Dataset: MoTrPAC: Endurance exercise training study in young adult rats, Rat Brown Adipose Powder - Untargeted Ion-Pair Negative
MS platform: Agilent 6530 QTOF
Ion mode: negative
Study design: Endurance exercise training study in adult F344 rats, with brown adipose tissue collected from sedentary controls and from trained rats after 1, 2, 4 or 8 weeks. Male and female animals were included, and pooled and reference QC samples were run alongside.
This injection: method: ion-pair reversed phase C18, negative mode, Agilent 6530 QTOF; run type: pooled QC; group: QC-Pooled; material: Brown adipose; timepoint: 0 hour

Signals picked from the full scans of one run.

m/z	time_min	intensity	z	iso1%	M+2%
124.980	14.13	5.8e4	-	-	-
470.244	14.13	1.6e4	1	32	-
656.808	14.15	1.0e4	-	-	-
826.757	14.15	9.7e3	-	-	-
996.706	14.15	9.7e3	-	-	-
130.939	14.15	8.8e3	1	15	-
486.858	14.18	1.0e4	-	-	-
741.782	14.18	9.8e3	-	-	-
470.239	14.20	1.8e4	-	-	-
571.834	14.22	1.0e4	-	-	-
1081.675	14.22	8.8e3	-	-	-
501.277	14.25	1.9e4	1	41	-
826.749	14.25	1.0e4	-	-	-
656.802	14.30	1.2e4	-	-	-
571.828	14.32	1.1e4	-	-	-
486.853	14.32	1.0e4	-	-	-
326.180	14.33	7.6e4	1	17	-
146.960	14.33	2.0e4	-	-	-
265.136	14.40	6.5e4	1	14	-
529.329	14.42	1.4e4	1	27	-
722.012	14.43	1.2e4	1	24	-
806.986	14.43	1.1e4	1	23	17
297.141	14.45	2.5e5	1	19	6
561.335	14.45	3.5e4	1	34	-
467.089	14.45	1.7e4	1	18	-
382.115	14.47	2.8e4	1	20	9
552.064	14.47	1.5e4	1	23	-
637.038	14.47	1.5e4	1	23	12
205.152	14.53	9.8e3	-	-	-
661.254	14.60	3.2e4	1	30	-
301.159	14.65	2.2e4	-	-	-
361.179	14.65	2.0e4	1	30	-
311.163	14.68	5.5e5	1	19	6
575.362	14.68	7.9e4	1	32	11
421.219	14.68	5.6e4	-	-	-
396.138	14.68	5.3e4	1	23	6
481.114	14.68	2.5e4	1	23	-
566.090	14.68	2.0e4	-	-	-
651.066	14.68	1.7e4	1	24	11
645.312	14.68	1.7e4	1	48	20
730.290	14.68	1.3e4	1	34	15
815.263	14.68	1.2e4	1	37	22
736.042	14.68	1.1e4	-	-	-
821.018	14.68	8.7e3	-	-	-
623.344	14.70	1.8e4	-	-	-
397.149	14.70	1.2e4	-	-	-
730.305	14.70	1.2e4	-	-	-
736.057	14.70	1.1e4	-	-	-
900.260	14.70	9.3e3	-	-	-
619.289	14.75	1.5e5	1	35	8
704.267	14.75	2.9e4	1	32	-
789.244	14.75	1.2e4	1	29	-
595.289	14.82	5.3e4	1	33	-
568.270	14.82	1.5e4	1	42	-
544.279	14.82	1.1e4	1	27	-
680.267	14.82	1.1e4	-	-	-
450.263	14.85	1.2e4	-	-	-
663.295	14.85	1.1e4	1	28	-
665.095	14.85	1.0e4	-	-	-
410.237	14.85	9.9e3	-	-	-
325.185	14.87	4.5e5	-	-	-
589.389	14.87	5.4e4	1	40	12
410.162	14.87	3.6e4	1	23	8
327.190	14.87	3.2e4	1	18	-
386.237	14.87	2.1e4	1	24	-
495.139	14.87	1.8e4	1	23	-
653.301	14.87	1.5e4	1	41	-
555.304	14.87	1.1e4	1	42	-
520.268	14.87	1.1e4	1	32	-
982.990	14.88	5.0e5	1	20	4
980.015	14.88	1.9e5	1	23	4
507.273	14.88	3.2e4	1	21	-
293.179	14.88	3.0e4	1	17	7
976.305	14.88	8.7e3	1	50	22
581.320	14.90	7.7e4	1	25	-
578.346	14.90	3.5e4	1	30	11
476.278	14.90	2.1e4	-	-	-
666.298	14.90	1.2e4	-	-	-
844.517	14.90	1.0e4	1	53	22
580.117	14.92	1.4e4	-	-	-
524.278	14.95	4.3e4	1	32	12
629.321	14.95	3.0e4	1	32	-
626.346	14.95	1.5e4	1	34	-
609.255	14.95	9.0e3	1	32	-
548.319	14.97	2.6e4	1	30	6
621.305	14.97	1.3e4	1	41	-
570.300	14.97	1.3e4	-	-	-
500.278	14.98	1.1e5	1	28	5
585.256	14.98	1.9e4	1	31	7
690.299	14.98	1.9e4	1	29	-
868.518	14.98	1.2e4	1	57	20
670.233	14.98	9.2e3	1	27	-
279.233	14.98	8.9e3	1	21	-
605.321	15.00	1.5e5	1	34	8
602.347	15.00	9.0e4	1	32	7
775.276	15.00	9.0e3	1	31	-
860.253	15.00	9.0e3	1	35	10
1043.609	15.00	8.6e3	1	64	-
571.289	15.02	1.3e5	1	28	5
718.417	15.02	2.8e4	1	43	12
656.267	15.02	1.5e4	1	27	-
1052.336	15.02	1.0e4	1	53	23
476.278	15.03	7.0e4	1	26	5
561.255	15.03	1.1e4	1	29	-
948.371	15.03	1.1e4	1	50	18
1124.653	15.03	1.0e4	1	62	21
581.321	15.05	2.9e5	1	29	6
578.346	15.05	1.6e5	1	33	7
666.298	15.05	3.2e4	1	30	9
1100.653	15.05	2.2e4	1	61	21
751.275	15.05	1.6e4	1	27	10
995.611	15.05	1.0e4	1	55	17
836.253	15.06	1.7e4	1	27	12
921.232	15.06	1.0e4	1	35	12
663.324	15.06	9.3e3	1	33	8
339.200	15.08	1.1e5	1	23	6
362.237	15.08	2.3e4	1	22	-
424.178	15.08	9.7e3	1	26	11
698.287	15.10	1.3e5	1	39	9
695.312	15.10	1.0e5	1	40	10
597.305	15.10	8.5e4	1	29	6
1028.337	15.10	2.6e4	1	56	18
483.273	15.10	1.8e4	1	29	7
603.404	15.10	1.0e4	1	44	-
337.205	15.10	9.4e3	1	22	-
682.282	15.11	1.4e4	1	29	-
526.294	15.11	1.3e4	1	29	-
452.278	15.13	9.9e3	-	-	-
557.321	15.15	1.1e5	1	27	6
554.346	15.15	4.6e4	1	35	-
642.299	15.15	1.8e4	-	-	-
595.385	15.15	1.5e4	1	39	-
727.276	15.15	1.2e4	1	28	7
812.253	15.15	1.1e4	-	-	-
897.233	15.15	9.0e3	1	24	-
522.284	15.16	1.6e4	1	27	-
388.253	15.18	2.5e4	1	23	7
509.289	15.20	3.3e4	1	25	6
524.319	15.23	5.0e4	1	27	-
546.301	15.23	1.8e4	1	31	-
527.336	15.23	1.1e4	-	-	-
716.256	15.23	9.2e3	1	28	-
478.294	15.25	2.7e4	1	29	-
255.233	15.25	1.8e4	1	18	-
301.217	15.25	1.8e4	1	20	-
607.337	15.25	1.6e4	1	34	7
583.336	15.26	3.7e4	1	29	11
544.328	15.26	2.1e4	1	39	-
580.361	15.26	1.8e4	1	42	-
452.278	15.30	9.5e4	1	26	5
947.610	15.30	2.6e4	1	49	15
537.256	15.30	1.4e4	1	27	-
554.347	15.31	5.2e5	1	29	6
1052.654	15.31	1.2e5	1	55	18
642.298	15.31	5.0e4	1	29	8
277.217	15.31	4.4e4	1	23	-
1049.679	15.31	2.5e4	1	60	16
636.349	15.31	2.1e4	1	33	8
772.549	15.31	1.8e4	1	42	13
557.322	15.33	6.4e5	1	28	5
227.201	15.33	8.3e4	1	18	-
146.966	15.33	4.4e4	-	-	-
1137.630	15.33	3.3e4	1	58	20
722.534	15.33	2.8e4	1	40	11
639.324	15.33	2.0e4	1	33	-
312.177	15.33	9.4e3	1	27	-
727.276	15.35	1.9e4	1	29	9
812.254	15.36	2.1e4	1	30	-
897.231	15.36	1.4e4	1	26	-
281.248	15.36	1.1e4	1	23	-
1004.338	15.36	9.6e3	1	47	16
409.236	15.36	8.7e3	-	-	-
599.320	15.38	4.3e4	1	29	-
550.335	15.38	2.0e4	1	31	-
619.319	15.38	1.5e4	1	46	15
572.316	15.38	8.7e3	1	26	-
973.627	15.40	1.8e4	1	52	20
478.294	15.41	2.2e5	1	24	5
563.272	15.41	3.5e4	1	27	7
733.227	15.41	1.2e4	1	29	8
1078.669	15.41	1.0e4	1	53	16
560.299	15.41	9.5e3	1	34	-
818.204	15.41	9.2e3	1	25	9
583.337	15.43	1.5e5	1	32	7
580.362	15.43	8.1e4	1	34	7
648.249	15.43	1.4e4	1	36	13
999.642	15.43	1.3e4	1	54	22
1030.353	15.43	1.2e4	1	47	18
528.310	15.43	1.1e4	1	28	-
668.314	15.45	2.1e4	1	33	8
838.269	15.45	1.3e4	1	29	-
753.291	15.45	1.0e4	1	40	11
923.246	15.45	9.1e3	1	30	15
253.217	15.46	1.0e5	1	20	-
335.220	15.46	1.1e4	1	20	-
338.195	15.46	9.1e3	-	-	-
327.233	15.50	1.3e5	1	26	3
412.210	15.50	1.3e4	1	23	-
409.235	15.50	9.4e3	1	27	-
939.231	15.53	1.6e4	1	33	11
